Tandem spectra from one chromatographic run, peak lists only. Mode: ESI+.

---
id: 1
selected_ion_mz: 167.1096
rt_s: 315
mz: [109.0605, 113.9258, 139.0370, 149.0853, 151.0912]
h: [38, 44, 69, 52, 100]

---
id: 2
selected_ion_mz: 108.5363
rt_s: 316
mz: [97.5208, 98.5114, 104.0661]
h: [29, 100, 3]

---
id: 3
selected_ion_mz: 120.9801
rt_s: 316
mz: [84.9616, 90.0376, 102.9739, 104.0073, 109.9676]
h: [100, 50, 87, 94, 12]

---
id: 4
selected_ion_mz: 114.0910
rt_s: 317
mz: [113.9640, 114.0915, 114.1381]
h: [15, 100, 9]

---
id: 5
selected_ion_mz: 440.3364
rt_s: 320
mz: [125.0572, 147.1145, 149.1337, 151.1139, 179.1445, 199.1584, 261.2217, 269.0612, 281.1779, 289.0928, 313.2048, 316.1386, 340.2266, 372.2031, 404.2834, 405.2712, 423.2138, 440.3338]
h: [15, 24, 29, 18, 19, 17, 15, 30, 23, 17, 17, 17, 17, 19, 17, 17, 21, 100]

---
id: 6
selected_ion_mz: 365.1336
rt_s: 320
mz: [107.0519, 123.0733, 201.7675, 221.1504, 242.9844, 272.1711, 303.1754, 310.9608, 314.1976, 319.2708, 320.2804, 321.2025, 324.0661, 331.2266, 347.3105, 350.2694, 363.2451]
h: [52, 74, 100, 70, 64, 76, 79, 24, 97, 74, 74, 76, 52, 62, 55, 42, 67]

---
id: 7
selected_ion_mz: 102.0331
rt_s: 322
mz: [79.0171, 88.0238, 97.0281, 100.0319]
h: [45, 85, 100, 40]

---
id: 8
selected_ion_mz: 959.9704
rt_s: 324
mz: [299.2049, 349.2325, 374.1696, 393.2997, 437.1911, 443.1425, 495.7279, 539.0679, 565.9380, 585.2046, 631.0961, 685.0580, 693.4185, 713.9579, 729.4978, 772.8453, 914.9697, 959.9637]
h: [50, 39, 52, 61, 39, 44, 59, 48, 42, 43, 38, 37, 40, 37, 38, 43, 43, 100]

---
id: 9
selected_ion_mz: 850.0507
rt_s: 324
mz: [204.9369, 223.9322, 253.9606, 289.1472, 338.9997, 344.9291, 365.9366, 393.3116, 431.9573, 437.2078, 442.6949, 457.2338, 489.3046, 543.9575, 595.2643, 807.9915, 844.2475, 847.5430]
h: [26, 26, 25, 30, 28, 30, 26, 32, 30, 33, 31, 26, 27, 31, 26, 100, 27, 30]

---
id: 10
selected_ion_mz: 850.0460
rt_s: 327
mz: [221.1328, 227.1204, 284.8835, 339.9335, 431.9489, 442.4396, 450.2132, 517.1956, 565.1956, 583.9758, 613.1328, 613.3790, 635.9643, 637.9008, 720.3506, 747.3232, 808.0085, 810.0058]
h: [24, 27, 28, 26, 34, 24, 25, 24, 25, 24, 27, 27, 28, 25, 37, 29, 100, 31]

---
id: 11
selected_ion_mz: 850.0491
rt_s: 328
mz: [234.9674, 237.9498, 247.9334, 251.1805, 253.1440, 339.9374, 348.0003, 376.9974, 411.2080, 492.7979, 493.9768, 594.3336, 675.9935, 695.9860, 808.0028, 808.0533, 810.1002, 827.1973]
h: [35, 38, 34, 42, 30, 30, 45, 31, 42, 33, 48, 36, 31, 31, 100, 40, 33, 38]

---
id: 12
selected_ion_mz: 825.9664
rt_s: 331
mz: [242.9320, 261.9647, 265.1435, 268.8822, 331.9546, 359.9267, 437.1954, 451.9022, 529.3416, 538.1085, 541.9335, 562.9344, 563.3354, 565.9570, 703.8695, 769.5167, 810.4908, 825.9649]
h: [32, 54, 39, 38, 46, 37, 34, 37, 39, 32, 38, 43, 32, 39, 51, 34, 36, 100]

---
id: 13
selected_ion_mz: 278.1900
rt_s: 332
mz: [100.0716, 100.9945, 149.0255, 172.1293, 181.1235, 200.2120, 201.0482, 209.1473, 216.0016, 218.8889, 233.1425, 234.1665]
h: [96, 30, 99, 49, 71, 9, 67, 84, 100, 57, 91, 83]

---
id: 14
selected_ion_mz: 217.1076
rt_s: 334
mz: [105.0327, 106.0394, 160.9940, 161.0469, 161.0772, 161.9943, 178.9984, 179.9999, 195.0479, 196.0514, 197.0212, 197.1189, 198.1137, 200.0659, 204.0565, 205.0538, 207.0569, 215.0257]
h: [100, 18, 29, 8, 5, 15, 24, 12, 17, 8, 14, 8, 9, 10, 23, 19, 21, 12]

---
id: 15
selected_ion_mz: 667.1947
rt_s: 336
mz: [99.0403, 158.9574, 216.9290, 280.0162, 288.9243, 313.2018, 317.1438, 319.2324, 337.1087, 338.1002, 345.0106, 353.0781, 354.0792, 355.0806, 364.0114, 371.2341, 526.3230, 646.5159]
h: [20, 15, 13, 16, 18, 18, 20, 15, 22, 16, 14, 100, 48, 29, 15, 15, 17, 19]

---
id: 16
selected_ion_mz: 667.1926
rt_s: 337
mz: [101.0664, 149.0659, 240.1545, 247.1734, 311.1294, 337.1758, 349.0059, 352.1249, 352.1622, 353.0783, 353.1366, 356.9046, 365.1917, 369.0691, 391.1502, 609.2850, 637.5397, 665.4191]
h: [20, 25, 21, 21, 20, 28, 20, 22, 21, 100, 27, 27, 24, 22, 22, 24, 19, 20]

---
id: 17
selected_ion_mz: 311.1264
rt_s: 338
mz: [111.1150, 142.9363, 163.0738, 165.8423, 169.0810, 184.8864, 199.0969, 207.0654, 209.1128, 221.1121, 253.8908, 257.1862, 274.2051, 288.9748, 292.0716, 311.1272]
h: [33, 35, 27, 3, 27, 25, 25, 19, 22, 20, 3, 23, 16, 11, 9, 100]

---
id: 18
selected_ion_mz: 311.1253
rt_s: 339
mz: [113.1041, 115.0532, 139.0840, 142.9363, 149.0537, 151.0701, 193.0678, 193.1562, 216.0601, 226.0971, 227.0636, 259.8550, 276.2003, 283.1717, 291.1891, 293.2279, 309.1968, 311.1274]
h: [44, 44, 39, 41, 39, 39, 37, 39, 38, 32, 36, 32, 30, 48, 34, 50, 33, 100]

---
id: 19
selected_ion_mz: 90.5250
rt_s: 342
mz: [81.6757, 88.0218, 90.5268]
h: [4, 100, 28]

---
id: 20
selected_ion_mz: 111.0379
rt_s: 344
mz: [87.0003, 88.0194, 96.0054, 99.0165, 100.0319]
h: [64, 88, 47, 100, 88]

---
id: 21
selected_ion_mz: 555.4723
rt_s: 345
mz: [160.1295, 189.0971, 191.9948, 193.1203, 209.1761, 223.0941, 238.0428, 255.1372, 267.1541, 312.1681, 335.2876, 370.8738, 422.3651, 454.4073, 494.1933, 523.3351, 535.4556, 555.4781]
h: [56, 51, 53, 41, 51, 55, 37, 53, 40, 55, 39, 37, 53, 46, 36, 36, 40, 100]

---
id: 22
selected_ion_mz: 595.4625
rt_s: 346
mz: [114.0447, 151.1092, 203.1764, 211.1386, 249.1902, 287.2304, 308.1805, 338.2739, 343.1372, 349.2437, 352.0952, 353.1665, 418.3171, 527.1895, 559.3086, 561.3696, 571.2898, 595.4639]
h: [26, 23, 28, 33, 31, 30, 29, 36, 33, 29, 26, 23, 36, 36, 24, 25, 26, 100]

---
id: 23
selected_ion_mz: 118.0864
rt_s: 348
mz: [107.5133, 118.0864]
h: [15, 100]

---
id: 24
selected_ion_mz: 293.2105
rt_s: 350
mz: [89.0594, 151.1092, 165.8501, 177.1177, 201.1245, 205.1191, 218.9126, 226.9438, 234.1028, 234.1940, 256.1035, 257.1193, 273.1562, 276.1673, 280.1957, 291.1857]
h: [100, 59, 8, 28, 16, 57, 8, 52, 68, 59, 29, 48, 35, 56, 51, 64]

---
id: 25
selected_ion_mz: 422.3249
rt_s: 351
mz: [135.1167, 136.1225, 137.1356, 139.1097, 149.0950, 181.0708, 233.0727, 240.1328, 300.0134, 344.6965, 347.2070, 397.9178, 398.1359, 399.1718, 405.1675, 407.3431, 420.2748, 422.3290]
h: [54, 56, 38, 37, 43, 34, 52, 54, 60, 66, 53, 37, 39, 38, 43, 46, 41, 100]

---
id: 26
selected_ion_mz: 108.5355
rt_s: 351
mz: [87.0058, 95.5112, 97.5090, 98.5119, 100.3184]
h: [100, 35, 31, 71, 22]

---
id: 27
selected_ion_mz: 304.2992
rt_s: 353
mz: [80.9551, 91.0515, 212.1711, 212.2373, 215.1495, 219.2216, 220.9438, 227.8882, 276.9211, 289.1439, 304.3032]
h: [19, 34, 32, 42, 25, 4, 28, 42, 6, 28, 100]

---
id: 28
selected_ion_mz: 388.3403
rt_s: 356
mz: [165.1673, 198.2340, 233.1913, 241.0704, 269.2483, 270.2492, 305.2180, 307.9434, 309.1970, 338.1768, 355.2917, 356.2778, 359.1992, 360.2587, 366.7167, 373.2628, 386.3195, 388.3402]
h: [19, 26, 23, 23, 81, 20, 21, 17, 18, 21, 18, 21, 16, 32, 22, 26, 20, 100]

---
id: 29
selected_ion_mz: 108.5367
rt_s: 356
mz: [87.0040, 98.4812, 98.5134, 99.5137]
h: [27, 35, 100, 47]

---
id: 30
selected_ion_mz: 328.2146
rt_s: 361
mz: [85.0916, 119.0816, 123.0778, 135.1224, 145.1048, 169.1957, 225.1385, 229.1471, 231.2353, 231.2609, 233.8959, 248.2616, 249.2667, 282.2825, 293.2176, 303.1237, 309.2352, 311.1643]
h: [22, 26, 33, 26, 20, 100, 32, 30, 64, 67, 21, 70, 36, 21, 18, 19, 20, 28]

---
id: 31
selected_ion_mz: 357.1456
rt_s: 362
mz: [100.0776, 102.0500, 135.1178, 142.9419, 144.9325, 151.0749, 163.0750, 168.9363, 220.9320, 234.1392, 265.2534, 266.2515, 332.2079, 338.3448, 354.9580, 355.1493, 355.2802, 357.1469]
h: [30, 35, 51, 34, 36, 52, 100, 33, 30, 29, 33, 36, 63, 28, 47, 26, 36, 67]

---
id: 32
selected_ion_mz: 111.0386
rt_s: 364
mz: [90.4909, 97.0268, 98.5187, 99.5295, 108.5381]
h: [5, 60, 8, 100, 39]

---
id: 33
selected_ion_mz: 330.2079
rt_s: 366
mz: [127.0729, 136.0692, 149.0568, 288.9141, 289.9252, 311.9329, 312.1998, 313.1888, 315.2525, 328.1949]
h: [37, 4, 100, 32, 40, 26, 30, 24, 38, 15]

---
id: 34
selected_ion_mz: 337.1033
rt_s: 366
mz: [121.0988, 200.9497, 220.0612, 237.1481, 270.8579, 291.1925, 297.8860, 301.2130, 304.3573, 306.0520, 337.1052]
h: [29, 18, 20, 19, 15, 24, 14, 24, 20, 3, 100]

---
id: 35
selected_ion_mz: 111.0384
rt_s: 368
mz: [87.0041, 97.0288, 102.1345, 104.9848, 106.0200]
h: [100, 100, 39, 27, 85]

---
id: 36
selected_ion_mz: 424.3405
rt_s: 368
mz: [219.2157, 227.1266, 307.2148, 308.2365, 308.3063, 322.3114, 323.3156, 353.1965, 354.8497, 357.1490, 365.1342, 366.1574, 379.1079, 387.1495, 398.1600, 402.1166, 405.1549, 424.3426]
h: [23, 16, 15, 24, 15, 54, 19, 20, 15, 17, 44, 17, 15, 16, 19, 19, 16, 100]

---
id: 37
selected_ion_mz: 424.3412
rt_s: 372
mz: [97.1247, 135.0833, 136.0762, 182.0782, 231.0652, 237.1605, 265.1857, 293.2996, 317.6927, 322.3122, 324.2134, 324.3137, 338.8792, 354.0638, 357.1452, 385.2403, 409.1269, 424.3467]
h: [67, 48, 41, 37, 41, 43, 42, 38, 58, 100, 40, 42, 37, 45, 38, 51, 42, 87]

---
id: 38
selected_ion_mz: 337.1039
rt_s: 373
mz: [89.0463, 212.9218, 223.0259, 257.1544, 321.3134, 331.2162, 337.1042]
h: [25, 17, 3, 31, 19, 17, 100]

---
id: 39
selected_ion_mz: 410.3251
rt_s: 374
mz: [107.0829, 109.1022, 133.0669, 144.9518, 213.0582, 220.1468, 244.1357, 261.1610, 263.0792, 277.2090, 310.2816, 343.2184, 373.2476, 384.8268, 393.1620, 396.2227, 408.1704, 410.3197]
h: [37, 29, 36, 27, 33, 28, 29, 30, 26, 36, 22, 26, 26, 49, 33, 35, 32, 100]

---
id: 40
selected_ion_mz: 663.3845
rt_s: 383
mz: [239.1730, 285.1826, 339.1648, 339.1941, 344.2209, 355.2132, 365.0894, 365.1384, 366.1452, 373.1824, 437.2872, 445.3553, 451.3787, 610.4146, 620.2819, 636.3312, 647.3857, 649.4510]
h: [24, 24, 24, 22, 21, 22, 28, 100, 37, 26, 21, 24, 27, 22, 24, 22, 24, 28]

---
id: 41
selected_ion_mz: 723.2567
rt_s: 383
mz: [173.1324, 226.9470, 273.1925, 297.1765, 356.2743, 357.2242, 362.9314, 373.2285, 379.2126, 381.1137, 381.1700, 382.1253, 383.1013, 395.0564, 411.2084, 419.1757, 611.3826, 720.3622]
h: [54, 62, 46, 41, 43, 44, 45, 44, 62, 46, 48, 50, 43, 43, 42, 42, 47, 100]

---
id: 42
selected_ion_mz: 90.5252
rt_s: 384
mz: [88.0250, 88.5256]
h: [100, 37]

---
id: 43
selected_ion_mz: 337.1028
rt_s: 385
mz: [95.0822, 97.0993, 176.0532, 179.0676, 180.8570, 187.1477, 225.1507, 226.8870, 233.0699, 255.7982, 275.1113, 335.1349, 337.1067]
h: [26, 28, 3, 30, 3, 6, 31, 31, 20, 3, 25, 9, 100]

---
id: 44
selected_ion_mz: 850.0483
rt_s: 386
mz: [189.1054, 228.9157, 245.9530, 277.0469, 291.2028, 299.2016, 329.9765, 347.2184, 371.1612, 375.2126, 477.1656, 481.3085, 556.2712, 564.9693, 654.3740, 695.0479, 720.3780, 807.9967]
h: [53, 41, 53, 41, 45, 41, 44, 52, 41, 48, 46, 47, 41, 46, 46, 51, 47, 100]

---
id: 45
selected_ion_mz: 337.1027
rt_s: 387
mz: [133.8316, 163.1502, 251.9753, 278.1432, 288.0701, 292.1263, 296.2964, 296.9092, 306.9814, 319.2963, 335.1252, 335.3134, 337.1040]
h: [5, 40, 31, 39, 41, 19, 36, 29, 43, 38, 94, 40, 100]

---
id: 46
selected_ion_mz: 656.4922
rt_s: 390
mz: [89.0613, 99.0764, 137.1124, 156.8964, 157.1221, 349.1547, 366.1308, 371.1650, 397.2205, 425.3150, 465.2946, 480.5020, 531.1132, 561.3928, 562.3821, 589.3768, 639.4710, 656.4895]
h: [25, 23, 23, 22, 43, 23, 22, 35, 22, 23, 26, 23, 22, 25, 22, 23, 23, 100]

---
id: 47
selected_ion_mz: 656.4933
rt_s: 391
mz: [97.0640, 119.0860, 157.1209, 215.1629, 218.1781, 265.2116, 277.2125, 337.9541, 453.3320, 455.8453, 561.3948, 561.4784, 562.3945, 603.2895, 639.4578, 653.4137, 654.4251, 656.4877]
h: [38, 37, 76, 39, 52, 42, 38, 70, 44, 38, 100, 58, 50, 39, 65, 85, 43, 92]

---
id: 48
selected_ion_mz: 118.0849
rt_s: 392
mz: [97.3110, 118.0869]
h: [23, 100]

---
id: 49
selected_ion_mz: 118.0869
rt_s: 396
mz: [118.0017, 118.0601, 118.0850, 118.1875, 118.5834]
h: [14, 15, 100, 6, 5]

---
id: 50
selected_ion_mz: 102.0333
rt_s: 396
mz: [79.0198, 88.0213, 97.0303]
h: [83, 94, 100]

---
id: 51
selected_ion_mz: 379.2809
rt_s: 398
mz: [80.9480, 107.0851, 133.0807, 148.9787, 204.9287, 285.1625, 287.9286, 317.2219, 319.2823, 321.2103, 333.8954, 341.2145, 345.2398, 353.3836, 354.9062, 360.2137, 361.2180, 379.2853]
h: [29, 39, 30, 32, 40, 40, 25, 27, 36, 28, 40, 32, 30, 45, 21, 24, 34, 100]

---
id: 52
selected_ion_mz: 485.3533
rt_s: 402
mz: [133.0871, 169.1949, 177.1111, 188.1034, 219.1244, 221.1300, 294.7140, 296.1935, 316.2248, 384.2362, 384.7331, 403.9203, 415.2693, 423.7052, 452.2615, 455.3359, 476.8410, 477.3463]
h: [55, 87, 100, 55, 62, 81, 56, 55, 57, 66, 91, 58, 55, 55, 60, 60, 95, 91]

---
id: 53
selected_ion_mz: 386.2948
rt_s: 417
mz: [85.1029, 104.0703, 117.0965, 192.0088, 203.0123, 227.1311, 237.1177, 307.9017, 311.3015, 339.2270, 365.1920, 367.2462, 367.3110, 369.8489, 384.0045, 384.2812, 384.3513, 386.2963]
h: [16, 15, 2, 15, 13, 13, 15, 12, 13, 9, 12, 4, 14, 9, 17, 11, 14, 100]

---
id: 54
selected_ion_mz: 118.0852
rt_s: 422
mz: [113.7711, 118.0856]
h: [2, 100]

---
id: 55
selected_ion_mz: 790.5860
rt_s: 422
mz: [133.0852, 140.0728, 141.0745, 221.1418, 269.1105, 290.8908, 293.2144, 311.2978, 353.1741, 496.1886, 498.0368, 505.0663, 509.4001, 517.8337, 577.4022, 694.8487, 770.5429, 790.5903]
h: [42, 52, 51, 46, 54, 49, 42, 45, 39, 47, 39, 51, 48, 44, 49, 49, 42, 100]

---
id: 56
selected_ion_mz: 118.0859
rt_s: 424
mz: [114.9552, 118.0866]
h: [16, 100]

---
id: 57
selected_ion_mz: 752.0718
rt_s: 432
mz: [81.0320, 113.0893, 115.1100, 117.0942, 173.1552, 269.7215, 272.1944, 284.1024, 297.0940, 310.2394, 337.2890, 356.7957, 359.7494, 365.2904, 423.8402, 617.0476, 743.0655, 752.0771]
h: [56, 54, 100, 50, 67, 61, 55, 54, 52, 56, 55, 93, 62, 58, 75, 50, 60, 83]

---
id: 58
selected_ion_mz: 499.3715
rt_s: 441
mz: [89.0606, 91.0725, 111.1117, 133.0849, 134.0871, 196.1407, 197.1191, 205.1450, 265.1656, 285.2868, 327.7637, 384.2406, 393.2630, 442.2649, 482.3464, 483.3608, 490.8644, 494.8483]
h: [83, 45, 43, 100, 43, 47, 44, 41, 57, 50, 51, 90, 42, 43, 43, 49, 46, 49]

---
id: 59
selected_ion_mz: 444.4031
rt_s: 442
mz: [109.0960, 121.0946, 172.1139, 181.1005, 239.0532, 243.1647, 265.2247, 283.2624, 309.1868, 311.2949, 312.3003, 340.2238, 378.7871, 384.8505, 398.1128, 426.3450, 436.7098, 444.4044]
h: [14, 15, 14, 23, 14, 34, 21, 16, 19, 100, 65, 15, 21, 25, 15, 16, 15, 78]

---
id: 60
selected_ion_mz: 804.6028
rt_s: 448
mz: [89.0571, 89.0622, 118.9776, 133.0842, 159.1305, 161.1404, 177.1109, 234.2004, 237.1391, 245.1464, 285.2811, 301.1443, 315.1222, 404.3043, 734.2797, 787.5646, 801.4788, 804.5997]
h: [10, 11, 13, 34, 10, 13, 25, 11, 12, 9, 12, 11, 10, 12, 10, 18, 10, 100]

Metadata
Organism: Homo sapiens
MS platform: maXis
Study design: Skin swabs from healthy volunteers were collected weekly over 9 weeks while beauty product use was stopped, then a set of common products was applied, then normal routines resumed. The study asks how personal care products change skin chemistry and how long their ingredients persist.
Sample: method: C18 positive ESI, maXis Q-TOF; clinical group: healthy; material: skin swab, Armpit; treatment: personal products resumed; time: week 8
Project: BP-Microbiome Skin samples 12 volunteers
